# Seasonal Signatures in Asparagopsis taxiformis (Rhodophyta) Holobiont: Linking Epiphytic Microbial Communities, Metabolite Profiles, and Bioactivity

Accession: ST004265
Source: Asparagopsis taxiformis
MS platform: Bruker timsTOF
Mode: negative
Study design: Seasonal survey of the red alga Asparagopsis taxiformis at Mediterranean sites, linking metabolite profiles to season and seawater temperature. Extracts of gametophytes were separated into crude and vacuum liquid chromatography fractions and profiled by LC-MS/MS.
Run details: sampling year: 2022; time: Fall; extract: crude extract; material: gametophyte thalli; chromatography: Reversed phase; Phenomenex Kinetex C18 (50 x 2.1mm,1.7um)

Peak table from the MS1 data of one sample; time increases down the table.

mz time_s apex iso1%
219.0152 26 2.1e4 -
141.0172 28 2.8e5 5
253.0935 28 2.8e5 11
172.9417 28 1.1e5 -
116.9727 28 6.4e4 -
174.9388 28 6.1e4 -
388.6400 28 4.4e4 -
160.8433 28 3.2e4 -
386.6420 28 2.8e4 -
282.7359 28 2.7e4 -
390.6378 28 2.7e4 -
199.9931 28 2.5e4 -
201.9912 28 2.5e4 -
492.5463 28 2.2e4 -
118.9697 28 2.2e4 -
177.8699 28 2.1e4 -
490.5480 28 2.1e4 -
313.1146 28 2.1e4 13
402.6487 28 2.0e4 -
162.8412 28 1.5e4 -
158.8453 28 1.5e4 -
198.9760 28 1.4e4 -
281.9178 28 1.3e4 -
127.0020 28 1.2e4 -
274.8229 28 1.2e4 -
276.8205 28 1.1e4 -
113.0226 28 9.8e3 -
226.8997 28 9.1e3 -
198.8683 28 5.1e3 -
200.8666 28 4.8e3 -
182.8253 30 5.8e5 -
180.8273 30 3.1e5 -
184.8231 30 2.8e5 -
138.8754 30 1.8e5 -
136.8778 30 1.3e5 -
333.0199 30 1.2e5 10
124.9916 30 1.0e5 -
162.9202 30 7.6e4 -
160.9222 30 7.4e4 -
154.9312 30 7.2e4 -
289.0703 30 6.3e4 11
156.9282 30 4.6e4 -
140.8729 30 4.5e4 -
436.9257 30 4.0e4 -
223.0206 30 3.4e4 -
165.8947 30 3.1e4 -
163.8967 30 2.9e4 -
158.9495 30 2.4e4 -
110.9759 30 2.3e4 -
446.5985 30 2.3e4 -
305.0238 30 2.0e4 -
434.9277 30 2.0e4 -
224.8783 30 1.9e4 -
238.7863 30 1.8e4 -
222.8799 30 1.8e4 -
344.6905 30 1.8e4 -
196.8343 30 1.6e4 -
201.0047 30 1.3e4 -
304.8053 30 1.2e4 -
103.0039 30 1.1e4 -
194.8367 30 1.0e4 -
306.8028 30 9.7e3 -
124.0077 30 9.3e3 -
132.9271 30 9.2e3 -
204.9124 30 9.2e3 -
218.7894 30 9.2e3 -
228.8978 30 8.6e3 -
202.8988 30 8.4e3 -
198.8306 30 7.4e3 -
406.7593 30 6.8e3 -
401.7844 30 6.7e3 -
420.7784 30 6.5e3 -
152.0390 30 6.3e3 -
176.8999 30 5.5e3 -
142.9176 30 5.3e3 -
317.0554 30 4.8e3 -
126.9874 30 4.8e3 -
243.0995 30 4.6e3 -
347.0297 30 4.4e3 -
106.9808 30 3.5e3 -
172.8433 31 1.4e6 -
170.8452 31 6.9e5 -
174.8412 31 6.9e5 -
218.8315 31 6.2e5 -
220.8296 31 4.6e5 -
216.8333 31 3.0e5 -
214.8354 31 1.5e5 -
128.8935 31 1.3e5 -
262.8218 31 1.1e5 -
264.8199 31 1.1e5 -
126.9361 31 5.3e4 -
128.9332 31 4.1e4 -
258.8391 31 4.0e4 -
130.8907 31 3.2e4 -
298.9418 31 2.6e4 -
300.9397 31 2.6e4 -
256.8413 31 2.6e4 -
310.8081 31 2.4e4 -
236.9367 31 2.1e4 -
283.0294 31 2.0e4 19
198.8840 31 1.7e4 -
318.7416 31 1.5e4 -
320.7397 31 1.5e4 -
242.8334 31 1.5e4 -
302.7884 31 1.4e4 -
346.7379 31 1.3e4 -
194.9261 31 1.3e4 -
228.8332 31 1.3e4 -
238.9339 31 1.3e4 -
244.8306 31 1.2e4 -
326.8339 31 1.2e4 -
196.8867 31 1.1e4 -
130.9542 31 1.0e4 -
192.9915 31 1.0e4 -
196.9232 31 9.5e3 -
346.7788 31 9.4e3 -
304.7861 31 9.3e3 -
200.8809 31 7.8e3 -
120.9096 31 7.7e3 -
118.9116 31 7.5e3 -
417.0877 31 6.8e3 -
184.8638 31 6.7e3 -
240.8359 31 6.5e3 -
152.9372 31 6.2e3 -
399.7866 31 5.9e3 -
356.9994 31 5.9e3 -
208.9098 31 5.7e3 -
140.9194 31 5.5e3 -
365.0321 31 5.4e3 -
302.8076 31 5.2e3 -
311.0516 31 4.4e3 -
302.9344 31 4.3e3 -
128.0354 31 4.1e3 -
280.9304 31 4.1e3 -
304.9324 31 4.1e3 -
334.7264 33 3.5e4 -
332.7288 33 3.4e4 -
134.9858 33 2.7e4 -
176.9815 33 2.6e4 16
222.9290 33 1.7e4 -
220.9311 33 1.6e4 -
335.0848 33 1.3e4 -
177.9234 33 1.0e4 -
136.9827 33 9.3e3 -
179.9205 33 6.5e3 -
296.6881 33 5.1e3 -
170.9790 33 4.2e3 -
198.8403 33 4.1e3 -
201.0259 35 3.7e5 17
343.0380 35 3.4e4 34
159.0152 35 3.0e4 15
187.0104 35 1.7e4 20
312.8235 35 5.8e3 -
329.0223 35 5.5e3 -
303.0252 35 4.8e3 -
294.6898 35 4.3e3 -
117.0047 35 3.6e3 -
236.9928 35 3.6e3 -
228.8137 37 4.0e4 -
230.8116 37 3.8e4 -
157.0361 37 2.0e4 19
301.0273 37 1.5e4 -
143.0203 37 9.3e3 -
302.0286 37 5.2e3 -
344.6749 37 3.5e3 -
342.6763 37 3.4e3 -
380.7147 39 1.3e5 -
359.0156 39 6.1e3 -
346.9279 39 4.6e3 -
317.0049 39 3.6e3 -
276.7999 40 9.7e4 -
174.9929 40 9.0e3 -
392.6612 40 5.7e3 -
200.8382 40 5.1e3 -
126.9052 42 6.3e5 -
217.0036 42 5.4e4 8
390.6633 42 6.0e3 -
168.9468 44 1.9e5 4
109.9333 44 3.9e3 -
271.8445 46 3.9e3 -
438.6501 47 3.0e4 -
436.6497 47 6.3e3 -
214.8940 49 3.6e4 5
212.8964 49 3.1e4 5
440.6456 49 1.2e4 -
309.8239 50 5.4e3 -
226.8308 53 2.1e4 -
188.9057 53 1.2e4 -
144.9650 55 2.7e4 -
128.8934 83 5.2e3 -
124.9382 86 4.2e3 -
158.9178 89 6.3e4 -
160.9149 90 5.9e4 4
122.9412 91 6.3e3 -
172.8432 92 7.6e3 -
174.8412 92 4.2e3 -
216.8332 93 4.1e3 -
162.9120 95 2.2e4 -
170.8453 99 4.1e3 -
250.7540 108 5.6e3 -
148.9463 108 3.6e3 -
326.7255 109 3.5e3 -
146.9493 110 1.1e4 -
328.7234 110 4.1e3 -
252.7520 111 5.4e3 -
160.8433 113 3.7e3 -
204.8651 145 4.7e3 -
141.0171 198 4.8e3 -
248.8151 211 3.3e3 -
192.8790 217 9.0e3 -
196.8730 218 6.6e3 -
194.8760 222 1.2e4 -
194.9062 225 3.6e3 -
240.8233 251 2.5e4 -
242.8205 251 7.0e3 -
238.8259 253 3.7e4 -
236.8285 253 1.8e4 -
116.8934 253 1.4e4 -
118.8906 254 3.8e3 -
184.8232 257 4.2e3 -
222.9152 261 4.7e3 -
182.8252 267 7.8e3 -
328.8801 267 3.6e3 -
180.8272 270 4.1e3 -
286.7711 273 1.7e4 -
282.7760 274 5.4e4 4
280.7782 274 2.1e4 -
114.8957 274 1.2e4 -
394.8513 280 3.3e3 -
242.1763 287 4.7e3 -
284.8148 288 9.6e3 -
286.8119 290 8.5e3 -
288.8090 294 3.3e3 -
146.9494 300 4.8e3 -
414.7238 300 3.5e3 -
412.7260 300 3.4e3 -
430.8287 301 5.1e3 -
181.1348 304 2.1e5 11
332.7187 304 4.2e3 -
402.8332 304 3.9e3 -
330.7212 305 2.3e4 -
324.7278 306 1.3e4 -
328.7235 308 4.7e4 -
160.8432 308 4.6e4 -
162.8411 308 2.3e4 -
326.7256 309 4.0e4 -
158.8452 309 2.3e4 -
506.6598 309 1.1e4 -
504.6620 309 1.1e4 -
238.8851 309 1.0e4 -
363.1565 309 8.0e3 22
508.6577 309 3.4e3 -
345.1460 309 3.3e3 -
362.7411 311 4.5e3 -
360.7438 312 8.1e3 -
358.7458 312 7.3e3 -
448.7707 312 7.0e3 -
450.7685 312 6.8e3 -
301.1772 315 6.0e3 -
404.6947 316 1.0e4 -
402.6972 316 7.5e3 -
406.6925 316 7.3e3 -
504.5766 317 1.8e4 -
500.5808 317 9.1e3 -
502.5787 319 1.8e4 -
506.5748 319 8.6e3 -
239.0779 320 2.3e4 19
221.0673 321 3.9e3 -
448.6440 322 3.2e4 -
450.6422 322 2.5e4 -
446.6464 322 1.8e4 -
452.6398 322 9.1e3 -
444.6486 322 4.3e3 -
261.0599 322 3.9e3 -
418.1997 326 9.5e4 23
440.1814 326 6.9e3 -
498.1257 326 4.4e3 -
500.1241 326 4.0e3 -
157.1234 327 6.8e3 -
355.1500 328 3.3e3 -
293.1762 330 1.0e5 20
236.1057 330 3.6e4 14
221.1546 330 2.1e4 18
374.6708 330 1.1e4 -
315.1583 330 6.6e3 -
220.1470 330 6.5e3 -
372.6729 332 1.6e4 -
309.1711 333 7.3e3 -
277.1812 334 2.1e4 20
370.6749 334 1.1e4 -
343.1879 344 5.4e4 18
188.0931 344 1.0e4 -
301.1771 345 9.4e3 -
528.6787 347 8.1e3 -
526.6810 347 6.0e3 -
530.6770 347 4.9e3 -
540.5809 347 3.8e3 -
100.9858 348 3.4e3 -
312.9147 356 5.1e3 -
440.6939 359 3.5e3 -
442.6919 359 3.3e3 -
248.0809 360 4.0e3 -
486.6415 361 1.1e4 -
484.6443 361 1.1e4 -
206.9503 361 9.7e3 -
488.6390 361 5.5e3 -
482.6468 361 4.0e3 -
497.1681 361 3.4e3 -
278.8210 362 4.0e3 -
530.5918 363 1.0e4 -
528.5942 363 7.8e3 -
532.5892 363 6.2e3 -
324.7688 363 4.3e3 -
322.7709 363 4.0e3 -
255.1606 363 3.5e3 -
171.1392 363 3.3e3 -
373.1411 365 1.8e4 25
405.1672 365 1.8e4 24
574.5417 366 2.7e4 -
576.5397 366 2.2e4 -
572.5439 366 1.6e4 -
578.5372 366 7.8e3 -
368.7184 366 6.9e3 -
366.7205 366 6.2e3 -
370.7164 366 3.9e3 -
570.5461 367 3.7e3 -
211.1707 368 4.4e3 -
299.1635 368 4.3e3 -
277.1814 370 3.9e5 17
206.1553 374 5.0e3 -
572.5041 374 4.8e3 -
570.5055 374 4.2e3 -
574.5012 374 3.8e3 -
188.9396 375 2.0e4 -
235.1219 377 2.4e4 13
221.1549 377 1.5e4 14
292.1923 377 8.5e3 -
294.9042 377 8.3e3 -
352.2131 377 4.2e3 -
440.8608 377 3.3e3 -
228.9322 379 1.2e4 -
400.8684 380 6.8e3 -
239.0597 381 3.6e3 -
334.8968 382 9.8e3 -
223.0288 382 8.6e3 -
122.9677 384 7.3e3 -
403.1521 390 3.9e3 -
140.9382 396 6.7e3 -
138.9403 396 5.9e3 -
124.9247 396 5.8e3 -
126.9224 396 4.0e3 -
527.2541 398 1.4e5 24
549.2361 398 1.9e4 29
571.2177 398 1.3e4 26
611.2109 398 7.6e3 -
677.1823 398 4.7e3 -
544.9672 398 4.7e3 -
445.1873 399 2.4e4 27
265.1087 399 6.2e3 -
145.0510 399 3.6e3 -
297.1536 401 1.9e4 20
240.7521 402 1.4e4 -
238.7540 402 1.4e4 -
265.1485 402 1.3e4 -
236.7561 402 5.4e3 -
242.7499 402 5.0e3 -
424.6677 402 4.6e3 -
160.8432 402 3.3e3 -
140.9783 405 3.6e3 -
291.2004 406 7.0e3 -
512.6849 407 2.2e4 9
510.6866 407 1.4e4 -
711.1923 407 5.1e3 -
416.7446 407 4.8e3 -
508.6886 407 4.7e3 -
418.7429 407 4.1e3 -
516.6814 407 3.6e3 -
395.2445 410 8.6e3 -
594.9643 412 5.2e3 -
457.1260 414 3.9e3 -
311.1691 416 6.0e4 20
326.1881 416 7.0e3 -
270.1410 416 6.8e3 38
351.1616 416 4.4e3 -
435.1440 416 3.4e3 -
351.2217 417 3.8e3 -
240.7520 418 1.4e4 -
238.7540 418 1.3e4 -
236.7560 418 5.3e3 -
309.1743 418 5.1e3 -
481.2578 419 1.8e4 23
242.7501 419 4.1e3 -
305.2158 421 4.6e3 -
199.1707 422 1.1e4 -
715.1432 423 1.2e4 34
613.2439 425 3.5e3 -
555.2852 426 4.8e5 29
577.2672 426 4.1e4 30
277.1489 426 2.7e4 29
599.2492 426 1.9e4 30
